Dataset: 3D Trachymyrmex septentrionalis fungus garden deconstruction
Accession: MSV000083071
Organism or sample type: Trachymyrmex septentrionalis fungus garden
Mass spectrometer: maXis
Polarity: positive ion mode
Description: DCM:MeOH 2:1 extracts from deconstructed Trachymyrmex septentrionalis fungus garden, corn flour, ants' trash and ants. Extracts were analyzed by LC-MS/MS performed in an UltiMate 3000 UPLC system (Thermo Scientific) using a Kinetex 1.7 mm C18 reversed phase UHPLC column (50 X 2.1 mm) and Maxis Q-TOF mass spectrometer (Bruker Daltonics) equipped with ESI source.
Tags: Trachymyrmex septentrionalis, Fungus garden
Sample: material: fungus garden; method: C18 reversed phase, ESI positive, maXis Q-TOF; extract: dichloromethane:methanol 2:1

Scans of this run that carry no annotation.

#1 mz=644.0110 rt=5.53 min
644.0079 20
637.9561 5
602.0256 14
601.9787 4
518.0208 4
475.1945 5
473.2015 4
412.2680 4
410.1964 4
387.1779 4
367.0480 5
365.1697 5
363.2121 10
347.1492 4
341.1798 5
337.2693 6
336.2209 14
335.2203 28
333.1950 11
332.1877 13
331.1876 100
318.3004 7
305.1603 5
304.9922 4
289.0103 7
243.1044 4
210.1380 4
209.1113 4
188.0884 5
184.0885 4
180.0675 4
169.0465 4
162.9942 5
149.0928 4
132.1018 4
127.1064 4

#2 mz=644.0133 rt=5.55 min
644.0109 7
602.0268 3
540.0021 2
365.1487 2
363.2105 3
337.2639 3
337.2246 3
336.2199 21
335.2186 100
333.1935 7
332.1913 17
331.1874 69
289.0069 4
286.9900 5
230.0954 6
186.1051 2

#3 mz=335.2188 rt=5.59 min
335.2214 100
333.2009 24
301.1666 6
279.1091 6
273.0958 6
245.1470 6
212.0183 6
202.1104 25
201.1236 8
181.1021 6
175.0746 6
168.8326 7
150.1407 5
149.0593 6
149.0180 7
147.1054 6
133.0984 11
124.0850 6
109.1029 7
108.0924 8
107.0930 10
102.0952 8
97.0334 7

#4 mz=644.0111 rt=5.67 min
644.0125 20
625.3218 5
602.0261 16
538.2867 6
520.0071 7
502.1039 5
473.1971 5
435.2973 5
397.1869 5
395.1629 5
386.2009 5
384.1926 5
364.2087 5
361.1894 5
360.2064 5
335.2184 15
334.2702 9
334.2088 17
333.2044 100
331.1865 10
330.0918 5
319.2338 5
288.1665 5
281.1681 6
231.0777 5
229.0848 5
228.9838 5
216.1189 6
207.2104 5
188.0907 6
184.0824 5
178.1272 5
174.0732 6
164.9317 5
144.0692 6
124.1152 5

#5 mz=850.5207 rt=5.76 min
545.2746 2
544.3281 6
543.3249 36
542.3212 100
485.2466 5
484.2523 27
483.2468 84
360.2599 3
359.2501 7
353.1783 2
338.2770 9
337.2734 34
283.0889 2
164.9898 7
146.9825 58
121.1033 4

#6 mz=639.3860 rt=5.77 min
602.0314 4
522.2535 2
466.3289 2
436.0692 2
334.1989 5
333.2035 20
332.1945 17
332.1593 2
331.1862 100
317.1678 2
310.1308 2
261.1249 2
198.1271 3
187.1099 3
186.1044 3
154.1629 2
116.0765 2

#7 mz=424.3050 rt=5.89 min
424.3024 100
407.2897 2
406.2979 3
367.1786 5
361.2744 3
324.3261 3
320.2952 2
315.2279 2
313.2101 2
281.1737 2
274.0903 2
268.2598 3
256.1811 2
248.1733 2
244.0255 2
233.1073 3
227.1456 2
226.1264 2
216.1195 3
206.1862 2
199.1109 2
193.0720 2
190.9635 3
180.0927 3
177.0904 2
169.1050 3
166.0466 2
159.0671 3
146.0709 2
140.0339 7
128.1072 2
125.0448 3
124.0401 89
122.0630 2
112.0433 4
97.0987 3

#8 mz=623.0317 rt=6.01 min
623.0322 100
558.0151 31
541.0095 9
540.0060 97
478.9915 4
477.9883 37
475.9925 21
457.9827 7
455.9864 19
415.9732 14
413.9758 13
395.9671 4
393.9700 19
351.9595 8
331.9537 9
329.9585 4
290.9286 5
289.9440 7
287.9470 4

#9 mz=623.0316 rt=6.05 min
623.0326 100
558.0170 34
541.0102 13
540.0056 98
477.9886 36
475.9917 23
457.9794 7
455.9875 18
415.9713 14
413.9768 14
395.9654 5
393.9705 20
353.9539 4
351.9605 9
333.9490 4
331.9531 13
291.9411 5
289.9455 7
287.9475 4

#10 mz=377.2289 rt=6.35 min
377.2279 100
365.3246 2
346.2023 3
345.2005 15
338.1965 2
337.2107 3
315.1862 2
314.1794 6
313.1764 36
310.1239 2
309.2784 2
289.1365 7
266.9679 2
235.1466 3
223.1479 3
209.1504 3
185.1351 3
169.0939 2
169.0766 2
167.1060 3
159.1093 3
159.0822 3
159.0468 2
158.0751 3
157.1006 5
140.1392 3
107.0855 3

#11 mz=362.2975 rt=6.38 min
362.2954 5
344.2085 3
343.3222 3
342.3317 9
341.3249 13
341.2395 4
340.3192 100
339.3619 3
324.2151 3
320.2148 3
303.1927 11
302.1981 48
301.1389 9
300.2899 12
284.2646 25
284.1820 8
283.2623 97
246.1295 3
228.1237 4
216.1348 4
207.1148 3
203.1099 3
202.1060 22
195.1201 3
189.0106 4
184.1302 3
145.0519 4
141.1265 3
140.1436 3
128.1068 8
124.1214 6
123.1161 34
103.1008 4
102.0938 51

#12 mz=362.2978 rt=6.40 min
345.2417 4
342.3306 5
341.3272 11
340.3207 100
322.1201 4
317.2421 4
303.1956 7
302.1988 58
302.1550 10
301.1422 16
285.1910 5
284.2708 23
284.1703 4
283.2620 86
281.0458 4
243.1417 4
232.9994 4
231.0205 7
216.1360 3
213.0096 5
202.1090 21
202.0689 5
195.1203 3
189.1630 3
162.0854 8
143.0575 3
140.1467 11
124.1197 5
123.1190 35
121.1040 4
119.0501 4
103.0975 13
102.0928 60
102.0711 5
99.0515 3
95.0872 4

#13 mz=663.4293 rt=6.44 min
663.4319 100
641.0110 5
625.1225 6
622.0270 13
605.4321 11
565.7183 4
495.2368 7
460.2343 5
420.2242 4
408.3140 8
391.2935 5
371.2239 5
367.2556 6
355.1495 4
351.1810 9
347.1725 5
346.2686 4
340.3112 4
336.0597 4
331.2190 4
317.2130 6
291.1978 7
285.1171 4
269.2962 5
255.1320 5
253.0848 5
225.1048 4
215.0709 4
211.1510 4
189.1304 8
189.0879 4
173.1665 4
149.1266 5
146.0994 4
136.0608 5
125.0074 5

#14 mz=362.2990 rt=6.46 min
360.3663 5
360.2159 4
342.3364 7
341.3240 25
340.3236 100
324.2195 4
306.3127 5
303.2046 14
302.1958 48
296.0852 4
284.2621 7
284.1884 5
283.2639 95
268.3030 5
263.1295 5
259.0782 4
247.0131 12
235.1315 4
229.1283 5
218.0023 4
206.1898 5
203.1138 8
202.1081 23
195.1317 6
184.1691 6
181.1003 5
179.1047 4
152.1152 5
145.0505 6
140.1421 5
140.1119 5
126.0991 5
123.1189 40
116.1119 4
110.0961 4
102.0924 36

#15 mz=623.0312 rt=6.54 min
623.0319 96
559.0185 4
558.0163 35
541.0065 14
540.0049 100
478.9885 5
477.9886 37
476.9959 4
475.9933 23
457.9826 7
455.9880 19
415.9724 16
413.9767 16
395.9673 5
393.9700 23
391.9727 4
373.9643 4
353.9539 5
352.9458 4
351.9588 7
333.9513 5
331.9537 12
309.9513 4
292.9237 4
291.9398 4
289.9434 7
287.9472 4
269.9364 4
125.9923 4

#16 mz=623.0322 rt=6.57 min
623.0323 93
559.0187 5
558.0151 31
541.0067 11
540.0059 100
478.9887 4
477.9883 40
475.9933 24
457.9817 7
455.9854 19
415.9719 15
413.9755 15
411.9824 3
395.9659 5
393.9698 22
373.9632 4
353.9568 4
352.9440 4
351.9599 6
333.9507 4
331.9535 13
329.9580 3
291.9382 4
290.9295 4
289.9434 6
287.9512 4
269.9357 4

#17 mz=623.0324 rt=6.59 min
623.0330 100
559.0207 4
558.0175 35
541.0090 12
540.0071 100
478.9898 5
477.9893 41
475.9951 25
457.9837 6
455.9869 23
415.9734 15
413.9761 13
395.9671 5
393.9707 22
391.9749 4
373.9651 5
353.9547 4
351.9628 8
331.9539 11
329.9583 4
311.9495 3
291.9379 3
290.9279 4
289.9427 7
287.9473 4
269.9394 5
245.9393 4
125.9920 3

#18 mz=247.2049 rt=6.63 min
203.9351 5
185.0959 4
177.0910 10
163.1112 24
162.1052 4
149.0985 5
143.0690 5
137.0807 4
136.0852 5
135.0823 38
124.0878 21
122.0683 6
107.0516 100
107.0046 5

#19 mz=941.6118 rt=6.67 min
499.2964 5
498.2906 26
497.2874 100
468.3162 19
467.3120 80
371.2166 2
326.2213 2
325.2118 4

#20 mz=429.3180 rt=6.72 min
429.3193 100
409.1956 6
408.2981 6
395.3297 8
365.3249 10
363.3177 7
363.2531 6
355.3144 7
335.2663 8
295.0836 6
268.1975 6
254.2203 8
249.1681 11
243.1656 7
239.1428 7
231.1432 7
209.1346 6
205.1297 8
203.1161 6
202.1056 7
185.1320 12
176.9774 7
174.1039 7
171.1235 7
170.1062 9
159.0661 7
147.0834 7
146.1058 7
145.0995 9
143.0886 15
139.0734 8
133.0954 14
127.0361 6
123.1190 6
121.0716 7
109.1019 12

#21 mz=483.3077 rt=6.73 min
483.3066 100
466.3102 9
465.2921 9
451.2731 6
449.2971 9
438.3061 9
438.2620 6
437.2999 43
424.2527 17
423.2475 83
395.2502 6
395.2194 11
341.1739 6
340.3190 8
339.2114 5
325.2135 13
313.1818 8
311.1959 5
310.2221 6
309.2183 15
301.1407 8
297.2258 7
297.1773 10
284.1682 6
283.2637 14
283.1647 21
264.1290 7
255.1326 11
245.1101 6
201.0881 9
188.0839 7
185.0962 5
164.0766 9
163.0741 88
161.0564 7
160.0487 6

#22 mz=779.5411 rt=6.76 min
721.4733 11
598.4869 8
597.4803 7
575.4860 4
509.2802 3
495.3546 2
484.3125 14
483.3069 39
481.3603 2
467.3106 8
465.2950 3
437.2986 3
424.2582 3
423.2634 3
370.1871 2
353.1916 2
343.2194 2
319.2287 7
283.1586 2
263.2395 2
207.9993 2
187.1082 2
184.0737 100
164.9884 2
163.1029 2
163.0772 7
146.9823 22
146.9390 2
135.0790 2
121.1034 2

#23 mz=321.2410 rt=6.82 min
321.2405 100
319.1983 11
278.0565 7
251.1693 21
233.0550 7
229.1660 8
219.1371 8
205.1203 8
203.1516 7
202.1135 14
201.1597 10
201.1250 8
197.1382 9
193.1241 10
189.1261 7
187.1143 8
181.1171 8
177.1297 18
173.1360 24
165.0934 17
163.1124 13
161.1319 13
160.1101 9
149.1381 12
148.1244 7
147.0842 9
145.1051 9
135.0812 12
133.1004 13
133.0668 8
129.0716 7
125.1277 8
121.1038 9
107.0890 33
97.0650 13
95.0863 9

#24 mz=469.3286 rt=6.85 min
469.3239 100
467.3107 74
467.0441 3
466.5321 3
466.4277 4
466.2993 8
451.3029 4
439.2643 3
394.2268 4
369.2410 3
367.2539 5
366.3321 6
350.2612 3
341.2106 5
312.2881 3
311.2884 3
310.3135 3
310.2740 9
309.2749 12
284.2185 3
246.2299 3
226.1281 3
219.0576 4
213.1203 3
207.0442 3
202.1108 6
193.0826 3
187.0721 4
185.0974 5
185.0459 3
165.0883 4
163.0132 3
156.0945 3
135.1159 4
123.0782 3
102.0918 6

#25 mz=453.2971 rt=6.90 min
453.2926 100
451.3284 7
406.3093 6
393.2844 8
392.3055 6
355.3427 6
354.3347 15
306.1631 6
297.2769 23
295.2562 7
294.1038 6
211.1283 7
211.0595 7
207.0158 9
199.1108 8
197.1342 6
191.1672 8
185.1136 7
176.0850 7
173.0930 6
170.0783 6
169.1083 7
166.1609 8
147.0844 7
146.1218 7
145.0468 6
121.0986 9
120.0559 6
111.0850 9
108.0824 6
105.0732 6
95.0919 7

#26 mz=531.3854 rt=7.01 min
531.3858 100
514.3073 1
419.2351 5
398.2936 1
370.3350 1
364.1781 1
363.1731 17
351.1984 1
349.1787 1
345.2191 1
342.2868 1
307.1052 7
305.0756 1
304.0191 1
303.1090 1
290.0659 1
289.1777 1
281.1295 1
275.1092 1
257.1283 1
251.1132 1
251.0476 5
250.1184 1
235.1684 1
235.0698 1
231.0884 1
227.1290 1
202.1070 1
190.1671 1
178.1261 1
178.0138 1
158.1051 1
152.0706 1
151.1137 1
114.1004 1
108.0907 1

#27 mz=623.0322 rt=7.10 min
623.0317 100
559.0192 5
558.0173 32
541.0083 14
540.0051 93
478.9838 4
477.9891 34
475.9915 23
457.9837 5
455.9845 18
415.9726 13
413.9759 15
395.9650 5
393.9688 21
391.9745 4
373.9613 5
353.9536 5
351.9593 9
333.9491 5
331.9537 9
291.9396 4
290.9262 5
289.9431 8
287.9480 4
269.9378 4
125.9929 4

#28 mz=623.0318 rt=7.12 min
623.0316 98
559.0212 4
558.0153 33
541.0087 9
540.0064 100
478.9824 5
477.9901 38
475.9940 23
457.9818 7
455.9867 25
415.9732 13
413.9768 17
395.9653 4
393.9699 23
353.9550 5
351.9602 8
333.9495 4
331.9531 9
311.9458 3
290.9263 4
289.9431 8
287.9463 4
269.9378 4
125.9920 4

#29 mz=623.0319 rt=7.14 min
623.0317 100
559.0215 4
558.0185 29
541.0087 12
540.0057 92
478.9888 4
477.9890 40
475.9942 23
457.9810 7
456.9911 4
455.9870 22
415.9708 13
413.9760 14
395.9666 4
393.9710 21
373.9635 6
353.9558 5
352.9453 4
351.9606 6
331.9525 15
329.9592 6
291.9359 4
290.9264 4
289.9431 7
269.9379 4
125.9934 4

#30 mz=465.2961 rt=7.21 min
465.2990 100
447.2895 4
445.8421 2
439.1487 2
422.2752 2
405.3337 3
391.3297 2
369.3893 2
368.3480 2
341.3908 2
340.1411 2
314.2246 2
311.2893 2
303.1873 2
300.0657 2
283.0148 2
227.1681 2
205.0839 2
204.1569 2
201.1525 2
191.1479 2
185.0970 2
176.0638 2
175.0966 2
169.1080 2
163.1471 2
139.0770 2
133.0991 2
127.0413 2
123.0438 2
123.0283 2
121.0845 2
114.0383 2
111.0821 2
110.1041 2
102.0901 2
